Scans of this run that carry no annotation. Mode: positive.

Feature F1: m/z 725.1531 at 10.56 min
| m/e | intensity |
| :--- | :--- |
| 117.0890 | 7 |
| 365.1361 | 8 |
| 370.7576 | 5 |
| 420.8862 | 6 |
| 685.4343 | 100 |
| 686.4400 | 50 |
| 687.4507 | 11 |
| 704.4656 | 8 |
| 706.1524 | 31 |
| 706.4810 | 22 |
| 706.8228 | 11 |
| 707.4866 | 5 |
| 723.4936 | 14 |
| 725.1539 | 46 |

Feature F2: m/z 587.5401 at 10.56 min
| m/e | intensity |
| :--- | :--- |
| 90.9755 | 4 |
| 123.0406 | 4 |
| 158.9633 | 4 |
| 216.9229 | 3 |
| 226.9160 | 3 |
| 227.9564 | 4 |
| 268.2180 | 3 |
| 355.2231 | 3 |
| 455.0812 | 3 |
| 483.5045 | 3 |
| 585.3921 | 3 |
| 585.5054 | 3 |
| 585.5433 | 6 |
| 587.5483 | 100 |

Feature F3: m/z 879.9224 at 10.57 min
| m/e | intensity |
| :--- | :--- |
| 158.9620 | 10 |
| 185.1378 | 8 |
| 217.1019 | 31 |
| 288.9306 | 8 |
| 298.9708 | 8 |
| 363.3204 | 8 |
| 578.8382 | 8 |
| 822.8931 | 8 |
| 845.0735 | 10 |
| 860.9239 | 7 |
| 864.9558 | 9 |
| 876.1136 | 11 |
| 878.2877 | 13 |
| 879.9305 | 100 |

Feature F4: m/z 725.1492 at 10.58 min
| m/e | intensity |
| :--- | :--- |
| 158.9664 | 5 |
| 175.1373 | 4 |
| 305.8710 | 4 |
| 685.4348 | 100 |
| 686.4385 | 36 |
| 687.4446 | 5 |
| 706.1580 | 21 |
| 706.4879 | 19 |
| 706.8249 | 7 |
| 711.4839 | 4 |
| 712.1538 | 5 |
| 722.5045 | 7 |
| 723.5184 | 5 |
| 725.1477 | 45 |

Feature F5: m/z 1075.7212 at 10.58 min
| m/e | intensity |
| :--- | :--- |
| 122.9830 | 10 |
| 226.9475 | 26 |
| 337.1013 | 16 |
| 362.9237 | 18 |
| 539.2894 | 11 |
| 614.1365 | 12 |
| 1047.2256 | 11 |
| 1047.7483 | 24 |
| 1048.1777 | 10 |
| 1073.1512 | 11 |
| 1073.2865 | 20 |
| 1073.7391 | 28 |
| 1074.0801 | 10 |
| 1075.7255 | 100 |

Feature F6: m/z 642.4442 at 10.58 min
| m/e | intensity |
| :--- | :--- |
| 158.9665 | 30 |
| 162.9968 | 19 |
| 206.1367 | 10 |
| 288.9201 | 13 |
| 349.1946 | 13 |
| 487.3450 | 13 |
| 611.4056 | 11 |
| 620.4352 | 12 |
| 639.3846 | 13 |
| 639.6091 | 19 |
| 639.9208 | 11 |
| 640.4095 | 100 |
| 640.9095 | 65 |
| 642.4355 | 70 |

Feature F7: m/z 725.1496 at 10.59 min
| m/e | intensity |
| :--- | :--- |
| 87.0439 | 9 |
| 685.4349 | 100 |
| 686.4410 | 41 |
| 687.4467 | 10 |
| 706.1508 | 24 |
| 706.4816 | 27 |
| 706.8149 | 13 |
| 707.1548 | 6 |
| 709.8149 | 5 |
| 711.4805 | 5 |
| 721.5053 | 7 |
| 723.1628 | 5 |
| 723.4991 | 14 |
| 725.1478 | 60 |

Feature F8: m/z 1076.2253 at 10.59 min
| m/e | intensity |
| :--- | :--- |
| 87.0437 | 8 |
| 226.9559 | 7 |
| 362.9239 | 6 |
| 470.0980 | 6 |
| 750.7694 | 6 |
| 936.9977 | 7 |
| 1047.7361 | 7 |
| 1048.2295 | 6 |
| 1052.7295 | 6 |
| 1054.2319 | 8 |
| 1073.2620 | 13 |
| 1073.7432 | 6 |
| 1074.2462 | 7 |
| 1076.2183 | 100 |

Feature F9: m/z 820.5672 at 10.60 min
| m/e | intensity |
| :--- | :--- |
| 81.0318 | 47 |
| 87.0420 | 63 |
| 216.9269 | 69 |
| 226.9529 | 57 |
| 261.1670 | 50 |
| 296.2148 | 43 |
| 475.2963 | 57 |
| 656.6797 | 37 |
| 685.4410 | 56 |
| 762.7228 | 42 |
| 763.4721 | 43 |
| 789.3666 | 42 |
| 803.4716 | 38 |
| 806.5536 | 100 |

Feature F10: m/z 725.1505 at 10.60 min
| m/e | intensity |
| :--- | :--- |
| 87.0444 | 7 |
| 226.9510 | 4 |
| 352.8970 | 5 |
| 685.4354 | 85 |
| 686.4391 | 37 |
| 687.4467 | 8 |
| 706.1530 | 12 |
| 706.4871 | 17 |
| 706.8177 | 10 |
| 722.5078 | 6 |
| 723.1694 | 7 |
| 723.4424 | 5 |
| 723.4971 | 9 |
| 725.1497 | 100 |

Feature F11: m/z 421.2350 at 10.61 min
| m/e | intensity |
| :--- | :--- |
| 146.9832 | 9 |
| 147.9996 | 3 |
| 158.9616 | 3 |
| 184.8893 | 2 |
| 203.0421 | 3 |
| 216.9206 | 11 |
| 218.9241 | 3 |
| 226.9494 | 9 |
| 321.1398 | 11 |
| 322.1591 | 3 |
| 357.1532 | 3 |
| 419.2375 | 4 |
| 419.2760 | 2 |
| 421.2333 | 100 |

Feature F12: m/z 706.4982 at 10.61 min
| m/e | intensity |
| :--- | :--- |
| 81.0322 | 18 |
| 226.9505 | 51 |
| 233.1747 | 17 |
| 235.1592 | 15 |
| 248.1706 | 15 |
| 306.2079 | 16 |
| 363.9201 | 15 |
| 365.1356 | 100 |
| 366.1386 | 30 |
| 389.2404 | 16 |
| 438.3018 | 18 |
| 505.3392 | 17 |
| 704.4767 | 53 |
| 704.8245 | 52 |

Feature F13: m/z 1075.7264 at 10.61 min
| m/e | intensity |
| :--- | :--- |
| 87.0455 | 11 |
| 206.0420 | 6 |
| 226.9521 | 18 |
| 243.9323 | 9 |
| 565.0405 | 6 |
| 1024.5297 | 6 |
| 1047.7076 | 9 |
| 1048.2516 | 8 |
| 1052.7177 | 8 |
| 1053.7180 | 6 |
| 1073.2234 | 8 |
| 1073.6805 | 8 |
| 1073.7458 | 12 |
| 1075.7266 | 100 |

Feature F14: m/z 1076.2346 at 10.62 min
| m/e | intensity |
| :--- | :--- |
| 87.0434 | 4 |
| 203.1281 | 4 |
| 226.9534 | 7 |
| 362.9261 | 5 |
| 456.8565 | 4 |
| 710.4800 | 4 |
| 856.5468 | 4 |
| 1047.6593 | 4 |
| 1047.7214 | 5 |
| 1052.7338 | 5 |
| 1073.2690 | 15 |
| 1073.7692 | 7 |
| 1074.2472 | 14 |
| 1076.2229 | 100 |

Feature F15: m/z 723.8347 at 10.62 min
| m/e | intensity |
| :--- | :--- |
| 87.0423 | 7 |
| 158.9678 | 6 |
| 226.9478 | 10 |
| 313.2009 | 5 |
| 663.4399 | 6 |
| 685.4366 | 100 |
| 686.4368 | 36 |
| 698.5208 | 6 |
| 703.4557 | 5 |
| 706.1420 | 9 |
| 706.4864 | 12 |
| 706.7995 | 5 |
| 711.8078 | 9 |
| 721.5031 | 18 |

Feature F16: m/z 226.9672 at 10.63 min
| m/e | intensity |
| :--- | :--- |
| 90.9766 | 100 |
| 158.9631 | 37 |

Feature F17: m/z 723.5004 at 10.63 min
| m/e | intensity |
| :--- | :--- |
| 81.0300 | 7 |
| 87.0454 | 12 |
| 216.9201 | 7 |
| 226.9518 | 7 |
| 447.9017 | 7 |
| 685.4353 | 100 |
| 686.3854 | 6 |
| 686.4388 | 41 |
| 707.2107 | 5 |
| 710.1478 | 7 |
| 719.4945 | 5 |
| 720.4601 | 6 |
| 721.5004 | 21 |
| 723.4949 | 16 |

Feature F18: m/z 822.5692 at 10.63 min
| m/e | intensity |
| :--- | :--- |
| 87.0437 | 20 |
| 117.0899 | 10 |
| 226.9494 | 23 |
| 798.4711 | 7 |
| 802.8856 | 11 |
| 803.2227 | 17 |
| 803.8887 | 13 |
| 819.9110 | 15 |
| 820.2421 | 35 |
| 820.5722 | 34 |
| 820.8952 | 13 |
| 820.9598 | 8 |
| 821.0608 | 12 |
| 822.5641 | 100 |

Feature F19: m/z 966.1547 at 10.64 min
| m/e | intensity |
| :--- | :--- |
| 132.9919 | 16 |
| 134.9980 | 14 |
| 158.1362 | 14 |
| 158.9642 | 15 |
| 226.9522 | 50 |
| 362.9269 | 15 |
| 919.6262 | 13 |
| 943.1624 | 17 |
| 943.6650 | 15 |
| 944.6502 | 16 |
| 962.3718 | 14 |
| 962.6525 | 21 |
| 963.6850 | 29 |
| 966.1553 | 100 |

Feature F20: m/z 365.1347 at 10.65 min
| m/e | intensity |
| :--- | :--- |
| 90.9763 | 8 |
| 158.9651 | 8 |
| 159.9659 | 1 |
| 161.0172 | 1 |
| 162.9997 | 1 |
| 226.9499 | 11 |
| 243.1010 | 1 |
| 298.9727 | 1 |
| 299.1216 | 1 |
| 363.1613 | 1 |
| 363.2382 | 1 |
| 365.1356 | 100 |

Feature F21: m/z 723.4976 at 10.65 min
| m/e | intensity |
| :--- | :--- |
| 87.0448 | 18 |
| 200.1209 | 8 |
| 226.9541 | 10 |
| 420.8924 | 7 |
| 422.9702 | 6 |
| 685.4338 | 100 |
| 686.4436 | 41 |
| 706.4889 | 6 |
| 720.4705 | 7 |
| 720.9569 | 6 |
| 721.4478 | 6 |
| 721.5060 | 20 |
| 721.5824 | 7 |
| 723.4965 | 14 |

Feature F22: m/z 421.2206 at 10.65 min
| m/e | intensity |
| :--- | :--- |
| 80.9475 | 19 |
| 90.9773 | 22 |
| 146.9819 | 24 |
| 165.0639 | 14 |
| 166.9906 | 14 |
| 216.9201 | 60 |
| 218.9173 | 13 |
| 221.0583 | 25 |
| 226.9517 | 60 |
| 307.1716 | 14 |
| 321.1436 | 100 |
| 337.1004 | 24 |
| 355.1989 | 22 |
| 365.1916 | 16 |

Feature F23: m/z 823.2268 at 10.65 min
| m/e | intensity |
| :--- | :--- |
| 87.0444 | 10 |
| 145.0884 | 5 |
| 802.8682 | 6 |
| 803.2172 | 10 |
| 803.5594 | 5 |
| 806.5491 | 8 |
| 819.8915 | 11 |
| 820.2416 | 12 |
| 820.5614 | 25 |
| 820.9067 | 11 |
| 821.0526 | 8 |
| 821.2531 | 15 |
| 821.5527 | 100 |
| 823.2344 | 17 |

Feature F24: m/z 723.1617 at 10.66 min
| m/e | intensity |
| :--- | :--- |
| 87.0452 | 14 |
| 226.1253 | 6 |
| 226.9511 | 10 |
| 247.8340 | 6 |
| 345.2317 | 7 |
| 590.3666 | 7 |
| 685.1133 | 7 |
| 685.4378 | 100 |
| 686.4379 | 27 |
| 711.4670 | 6 |
| 712.4721 | 7 |
| 720.4871 | 7 |
| 721.4582 | 10 |
| 721.5035 | 16 |

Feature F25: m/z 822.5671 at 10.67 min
| m/e | intensity |
| :--- | :--- |
| 226.9496 | 17 |
| 233.1783 | 7 |
| 712.4852 | 6 |
| 802.8975 | 7 |
| 803.2272 | 12 |
| 803.5458 | 13 |
| 806.2219 | 6 |
| 819.9051 | 15 |
| 820.2368 | 14 |
| 820.5037 | 8 |
| 820.5679 | 13 |
| 820.9042 | 19 |
| 821.0458 | 7 |
| 822.5613 | 100 |

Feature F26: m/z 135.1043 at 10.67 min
| m/e | intensity |
| :--- | :--- |
| 93.0728 | 4 |
| 120.0796 | 19 |
| 121.0894 | 23 |
| 123.9518 | 5 |
| 135.1032 | 100 |

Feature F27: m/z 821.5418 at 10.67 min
| m/e | intensity |
| :--- | :--- |
| 87.0448 | 60 |
| 88.0478 | 60 |
| 117.0905 | 46 |
| 226.9528 | 95 |
| 229.1542 | 40 |
| 243.9440 | 45 |
| 247.8303 | 49 |
| 550.9351 | 41 |
| 786.0149 | 52 |
| 789.2092 | 40 |
| 800.5301 | 47 |
| 803.2425 | 54 |
| 803.5545 | 58 |
| 819.8998 | 100 |

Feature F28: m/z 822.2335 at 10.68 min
| m/e | intensity |
| :--- | :--- |
| 226.9478 | 8 |
| 362.9282 | 4 |
| 421.2359 | 5 |
| 447.9154 | 4 |
| 685.4430 | 4 |
| 802.8809 | 9 |
| 803.2104 | 6 |
| 803.5532 | 7 |
| 818.5735 | 4 |
| 818.6949 | 4 |
| 819.8980 | 8 |
| 820.2429 | 25 |
| 820.5634 | 22 |
| 822.2276 | 100 |

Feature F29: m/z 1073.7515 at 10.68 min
| m/e | intensity |
| :--- | :--- |
| 87.0440 | 87 |
| 158.9619 | 53 |
| 226.9491 | 100 |
| 259.9152 | 59 |
| 270.9887 | 51 |
| 313.1396 | 61 |
| 430.9080 | 77 |
| 439.8557 | 61 |
| 1052.7318 | 66 |
| 1053.2258 | 94 |
| 1053.7401 | 67 |
| 1055.7368 | 81 |
| 1071.7267 | 54 |
| 1073.7407 | 74 |

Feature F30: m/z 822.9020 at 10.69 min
| m/e | intensity |
| :--- | :--- |
| 226.9511 | 35 |
| 421.2380 | 10 |
| 573.3773 | 14 |
| 787.0233 | 12 |
| 803.2211 | 21 |
| 806.2243 | 11 |
| 819.6887 | 10 |
| 819.9030 | 23 |
| 820.2203 | 15 |
| 820.5202 | 16 |
| 820.5723 | 19 |
| 820.9065 | 22 |
| 821.2424 | 23 |
| 822.9012 | 100 |

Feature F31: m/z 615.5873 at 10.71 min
| m/e | intensity |
| :--- | :--- |
| 204.9564 | 4 |
| 217.1039 | 6 |
| 217.1876 | 4 |
| 226.9496 | 4 |
| 227.9509 | 4 |
| 274.9363 | 4 |
| 365.1465 | 4 |
| 481.0363 | 4 |
| 573.3649 | 5 |
| 612.3973 | 14 |
| 612.8875 | 5 |
| 613.4067 | 4 |
| 613.9152 | 4 |
| 615.5802 | 100 |

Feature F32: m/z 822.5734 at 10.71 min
| m/e | intensity |
| :--- | :--- |
| 87.0440 | 6 |
| 158.9631 | 6 |
| 226.9530 | 14 |
| 802.8636 | 4 |
| 804.9007 | 5 |
| 818.5620 | 4 |
| 819.5705 | 9 |
| 819.8998 | 12 |
| 820.2339 | 20 |
| 820.5087 | 7 |
| 820.5649 | 15 |
| 820.9371 | 13 |
| 821.0174 | 5 |
| 822.5689 | 100 |

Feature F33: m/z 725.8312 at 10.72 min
| m/e | intensity |
| :--- | :--- |
| 87.0418 | 3 |
| 226.9508 | 3 |
| 233.1725 | 3 |
| 685.4362 | 34 |
| 686.4389 | 20 |
| 687.4302 | 6 |
| 706.4717 | 3 |
| 722.5162 | 3 |
| 723.1608 | 6 |
| 723.5007 | 10 |
| 723.8298 | 5 |
| 724.1699 | 5 |
| 724.2352 | 3 |
| 725.8300 | 100 |

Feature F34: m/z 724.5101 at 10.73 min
| m/e | intensity |
| :--- | :--- |
| 87.0450 | 8 |
| 90.9782 | 7 |
| 226.9533 | 9 |
| 244.1664 | 9 |
| 284.1527 | 6 |
| 676.4410 | 6 |
| 685.4366 | 100 |
| 686.4423 | 32 |
| 687.4268 | 11 |
| 706.1586 | 7 |
| 721.4997 | 14 |
| 721.8728 | 8 |
| 722.5026 | 14 |
| 724.5088 | 11 |

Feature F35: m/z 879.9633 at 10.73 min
| m/e | intensity |
| :--- | :--- |
| 87.0448 | 28 |
| 158.9661 | 29 |
| 200.1234 | 39 |
| 217.1076 | 100 |
| 226.9521 | 40 |
| 242.9283 | 34 |
| 362.9254 | 25 |
| 510.3620 | 37 |
| 587.5548 | 33 |
| 725.1715 | 33 |
| 821.5374 | 36 |
| 835.5716 | 27 |
| 861.6124 | 34 |
| 877.9489 | 53 |

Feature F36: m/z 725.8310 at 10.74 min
| m/e | intensity |
| :--- | :--- |
| 81.0311 | 2 |
| 87.0444 | 2 |
| 267.1797 | 2 |
| 315.2078 | 2 |
| 685.4324 | 26 |
| 686.4430 | 16 |
| 687.4543 | 4 |
| 706.4505 | 2 |
| 722.5018 | 2 |
| 723.1597 | 7 |
| 723.4976 | 11 |
| 723.8338 | 5 |
| 724.1864 | 6 |
| 725.8304 | 100 |

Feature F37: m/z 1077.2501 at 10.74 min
| m/e | intensity |
| :--- | :--- |
| 158.9621 | 8 |
| 226.9515 | 20 |
| 261.1713 | 6 |
| 822.5912 | 5 |
| 1053.1870 | 6 |
| 1054.2604 | 6 |
| 1055.7513 | 5 |
| 1073.2535 | 7 |
| 1073.7296 | 5 |
| 1074.2473 | 11 |
| 1074.7583 | 6 |
| 1075.3003 | 5 |
| 1075.7272 | 100 |
| 1077.2511 | 77 |

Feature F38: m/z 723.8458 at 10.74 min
| m/e | intensity |
| :--- | :--- |
| 87.0443 | 11 |
| 101.0696 | 8 |
| 175.1335 | 10 |
| 226.9449 | 20 |
| 325.2229 | 8 |
| 400.7747 | 6 |
| 438.2866 | 6 |
| 680.0407 | 7 |
| 685.4371 | 100 |
| 686.4419 | 41 |
| 687.4274 | 8 |
| 706.1533 | 10 |
| 721.4349 | 9 |
| 721.4946 | 12 |

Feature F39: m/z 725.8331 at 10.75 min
| m/e | intensity |
| :--- | :--- |
| 117.0930 | 2 |
| 270.9850 | 2 |
| 305.8763 | 3 |
| 505.3376 | 2 |
| 685.4346 | 26 |
| 686.4371 | 14 |
| 687.4518 | 3 |
| 706.1484 | 2 |
| 723.1600 | 2 |
| 723.5040 | 3 |
| 723.8633 | 4 |
| 724.0065 | 2 |
| 724.2360 | 4 |
| 725.8308 | 100 |

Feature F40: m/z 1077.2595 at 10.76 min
| m/e | intensity |
| :--- | :--- |
| 186.1276 | 4 |
| 226.9488 | 5 |
| 292.9274 | 4 |
| 1019.9633 | 5 |
| 1047.1980 | 5 |
| 1053.2206 | 10 |
| 1053.7179 | 4 |
| 1073.2419 | 7 |
| 1073.7344 | 7 |
| 1074.2438 | 5 |
| 1074.7666 | 4 |
| 1075.2457 | 5 |
| 1075.6373 | 7 |
| 1075.7289 | 100 |

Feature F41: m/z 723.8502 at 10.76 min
| m/e | intensity |
| :--- | :--- |
| 117.0919 | 11 |
| 226.9491 | 7 |
| 229.1428 | 6 |
| 257.1607 | 7 |
| 325.2216 | 6 |
| 345.2256 | 6 |
| 685.3834 | 10 |
| 685.4369 | 100 |
| 686.4363 | 30 |
| 706.1380 | 7 |
| 709.8222 | 8 |
| 720.4884 | 7 |
| 721.4355 | 7 |
| 721.4869 | 7 |

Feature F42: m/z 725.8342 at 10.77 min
| m/e | intensity |
| :--- | :--- |
| 87.0463 | 2 |
| 175.1348 | 1 |
| 200.1184 | 2 |
| 685.4353 | 19 |
| 686.4404 | 10 |
| 687.4382 | 2 |
| 705.4613 | 1 |
| 706.4928 | 2 |
| 723.1568 | 3 |
| 723.4937 | 5 |
| 723.7338 | 1 |
| 723.8522 | 5 |
| 724.1769 | 6 |
| 725.8301 | 100 |

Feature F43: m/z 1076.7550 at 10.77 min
| m/e | intensity |
| :--- | :--- |
| 226.9539 | 9 |
| 318.9449 | 5 |
| 341.0056 | 4 |
| 579.3577 | 6 |
| 622.4120 | 5 |
| 643.9577 | 4 |
| 782.7798 | 4 |
| 967.2676 | 4 |
| 1052.7017 | 6 |
| 1064.5966 | 4 |
| 1073.7152 | 5 |
| 1074.7830 | 11 |
| 1075.2460 | 5 |
| 1076.7399 | 100 |

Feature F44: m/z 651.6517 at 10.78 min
| m/e | intensity |
| :--- | :--- |
| 158.9636 | 5 |
| 226.9522 | 15 |
| 242.9245 | 7 |
| 255.0570 | 6 |
| 311.0027 | 5 |
| 337.1022 | 100 |
| 338.1102 | 19 |
| 446.8912 | 5 |
| 447.9079 | 5 |
| 635.1486 | 5 |
| 648.1152 | 8 |
| 648.4401 | 19 |
| 649.4154 | 18 |
| 649.4492 | 21 |

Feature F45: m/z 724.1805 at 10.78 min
| m/e | intensity |
| :--- | :--- |
| 186.1267 | 6 |
| 226.9539 | 6 |
| 244.1655 | 7 |
| 495.2684 | 6 |
| 505.3341 | 13 |
| 561.3538 | 7 |
| 685.4362 | 100 |
| 686.4365 | 39 |
| 687.4460 | 8 |
| 710.1545 | 9 |
| 721.5141 | 15 |
| 722.5196 | 9 |
| 724.1824 | 28 |

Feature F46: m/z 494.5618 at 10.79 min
| m/e | intensity |
| :--- | :--- |
| 90.9762 | 5 |
| 129.9927 | 3 |
| 133.9877 | 3 |
| 158.9650 | 6 |
| 217.0752 | 3 |
| 226.9540 | 14 |
| 242.2837 | 2 |
| 270.2924 | 3 |
| 298.9540 | 2 |
| 359.9752 | 3 |
| 385.2666 | 2 |
| 425.2144 | 3 |
| 475.2301 | 2 |
| 494.5671 | 100 |

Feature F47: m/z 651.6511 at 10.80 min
| m/e | intensity |
| :--- | :--- |
| 132.9831 | 8 |
| 226.9474 | 12 |
| 310.3132 | 7 |
| 337.1073 | 100 |
| 338.1064 | 23 |
| 339.1103 | 11 |
| 362.9318 | 9 |
| 365.1340 | 6 |
| 379.9215 | 7 |
| 392.7423 | 6 |
| 447.9052 | 8 |
| 648.1055 | 16 |
| 648.4312 | 19 |
| 649.4421 | 21 |

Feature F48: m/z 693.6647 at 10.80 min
| m/e | intensity |
| :--- | :--- |
| 90.9774 | 19 |
| 101.0717 | 100 |
| 158.9638 | 17 |
| 216.9759 | 13 |
| 220.9355 | 19 |
| 226.9505 | 60 |
| 310.3141 | 28 |
| 351.1111 | 17 |
| 421.2505 | 17 |
| 593.5999 | 31 |
| 690.4510 | 27 |
| 691.3610 | 18 |
| 691.4612 | 59 |
| 691.5989 | 18 |

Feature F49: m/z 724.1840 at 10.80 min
| m/e | intensity |
| :--- | :--- |
| 87.0449 | 13 |
| 186.1246 | 10 |
| 226.9505 | 16 |
| 325.2144 | 9 |
| 331.2123 | 9 |
| 447.2897 | 9 |
| 554.8793 | 10 |
| 685.4346 | 100 |
| 686.4356 | 37 |
| 721.4105 | 9 |
| 721.5038 | 27 |
| 722.4146 | 8 |
| 722.5170 | 13 |

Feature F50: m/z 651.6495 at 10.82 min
| m/e | intensity |
| :--- | :--- |
| 135.0040 | 8 |
| 216.9199 | 8 |
| 226.9534 | 20 |
| 242.8898 | 9 |
| 269.0345 | 9 |
| 313.2239 | 7 |
| 337.1030 | 100 |
| 338.1036 | 36 |
| 342.7691 | 8 |
| 419.0413 | 8 |
| 648.3950 | 8 |
| 648.4344 | 17 |
| 649.4432 | 19 |
| 651.6525 | 8 |

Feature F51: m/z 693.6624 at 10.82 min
| m/e | intensity |
| :--- | :--- |
| 101.0695 | 100 |
| 102.0683 | 9 |
| 158.9657 | 15 |
| 215.0677 | 12 |
| 220.9325 | 8 |
| 226.9542 | 15 |
| 310.3101 | 15 |
| 327.3375 | 9 |
| 337.1158 | 12 |
| 412.8691 | 8 |
| 512.9368 | 8 |
| 593.6040 | 24 |
| 690.4384 | 19 |
| 691.4572 | 42 |

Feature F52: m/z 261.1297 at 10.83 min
| m/e | intensity |
| :--- | :--- |
| 90.9771 | 3 |
| 107.9643 | 4 |
| 115.0698 | 1 |
| 132.0589 | 2 |
| 133.1014 | 1 |
| 170.9642 | 2 |
| 175.0421 | 2 |
| 192.9086 | 1 |
| 203.1428 | 1 |
| 214.1804 | 1 |
| 237.9362 | 1 |
| 256.2683 | 2 |
| 259.1519 | 2 |
| 261.1304 | 100 |

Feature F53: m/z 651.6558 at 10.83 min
| m/e | intensity |
| :--- | :--- |
| 210.9660 | 5 |
| 226.9549 | 22 |
| 244.0355 | 4 |
| 337.1039 | 100 |
| 338.1078 | 17 |
| 362.9297 | 7 |
| 380.9283 | 4 |
| 430.9079 | 10 |
| 648.0947 | 11 |
| 648.4041 | 12 |
| 648.4394 | 12 |
| 649.4464 | 19 |
| 649.6393 | 5 |
| 649.9296 | 4 |

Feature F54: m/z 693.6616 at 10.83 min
| m/e | intensity |
| :--- | :--- |
| 100.1147 | 12 |
| 101.0709 | 100 |
| 158.9679 | 15 |
| 226.9529 | 20 |
| 231.0922 | 10 |
| 288.9218 | 9 |
| 310.3089 | 31 |
| 362.9276 | 8 |
| 413.5026 | 8 |
| 593.5950 | 20 |
| 622.9109 | 9 |
| 690.4651 | 20 |
| 691.4528 | 43 |
| 691.5742 | 11 |

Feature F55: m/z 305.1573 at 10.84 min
| m/e | intensity |
| :--- | :--- |
| 82.9456 | 2 |
| 90.9779 | 2 |
| 91.0562 | 5 |
| 106.9508 | 2 |
| 107.9657 | 2 |
| 153.0667 | 2 |
| 164.0335 | 2 |
| 168.9651 | 2 |
| 172.9704 | 2 |
| 259.0768 | 2 |
| 282.9897 | 2 |
| 303.1527 | 7 |
| 303.1866 | 4 |
| 305.1578 | 100 |

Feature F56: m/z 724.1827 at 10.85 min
| m/e | intensity |
| :--- | :--- |
| 87.0450 | 11 |
| 117.0911 | 17 |
| 130.1606 | 15 |
| 233.1783 | 10 |
| 247.8284 | 17 |
| 267.1826 | 18 |
| 467.8217 | 10 |
| 685.4398 | 100 |
| 686.4459 | 37 |
| 721.4735 | 12 |
| 721.5272 | 13 |
| 722.5118 | 14 |
| 722.5409 | 14 |
| 724.1840 | 34 |

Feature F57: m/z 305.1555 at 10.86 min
| m/e | intensity |
| :--- | :--- |
| 90.9733 | 3 |
| 91.0533 | 5 |
| 107.9646 | 3 |
| 212.2128 | 1 |
| 212.2374 | 6 |
| 235.9109 | 1 |
| 238.9079 | 1 |
| 250.1171 | 2 |
| 258.9217 | 1 |
| 298.8181 | 2 |
| 303.0946 | 2 |
| 303.1465 | 5 |
| 303.1756 | 6 |
| 305.1560 | 100 |

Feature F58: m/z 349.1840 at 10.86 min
| m/e | intensity |
| :--- | :--- |
| 85.0996 | 3 |
| 129.9865 | 3 |
| 132.9899 | 3 |
| 133.0846 | 3 |
| 133.9769 | 3 |
| 173.0760 | 4 |
| 179.0774 | 3 |
| 193.0798 | 4 |
| 278.8942 | 3 |
| 306.9779 | 3 |
| 326.3041 | 3 |
| 347.1697 | 6 |
| 347.2011 | 11 |
| 349.1853 | 100 |

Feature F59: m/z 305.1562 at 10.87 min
| m/e | intensity |
| :--- | :--- |
| 90.9770 | 7 |
| 91.0554 | 3 |
| 171.0593 | 1 |
| 175.0285 | 2 |
| 190.9012 | 1 |
| 211.0153 | 1 |
| 213.2431 | 2 |
| 214.1124 | 1 |
| 232.9709 | 1 |
| 286.9116 | 2 |
| 303.0733 | 2 |
| 303.1356 | 7 |
| 303.1772 | 7 |
| 305.1563 | 100 |

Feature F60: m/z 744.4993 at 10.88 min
| m/e | intensity |
| :--- | :--- |
| 213.0130 | 9 |
| 226.9544 | 7 |
| 725.4982 | 29 |
| 725.8382 | 18 |
| 726.1733 | 13 |
| 730.8179 | 14 |
| 731.1714 | 15 |
| 731.4842 | 14 |
| 731.8315 | 12 |
| 739.6907 | 7 |
| 741.9793 | 7 |
| 742.5121 | 16 |
| 742.8376 | 19 |
| 744.4979 | 100 |

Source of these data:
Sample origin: Homo sapiens
Instrument: maXis
This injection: material: feces
Data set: Danone fermentation study
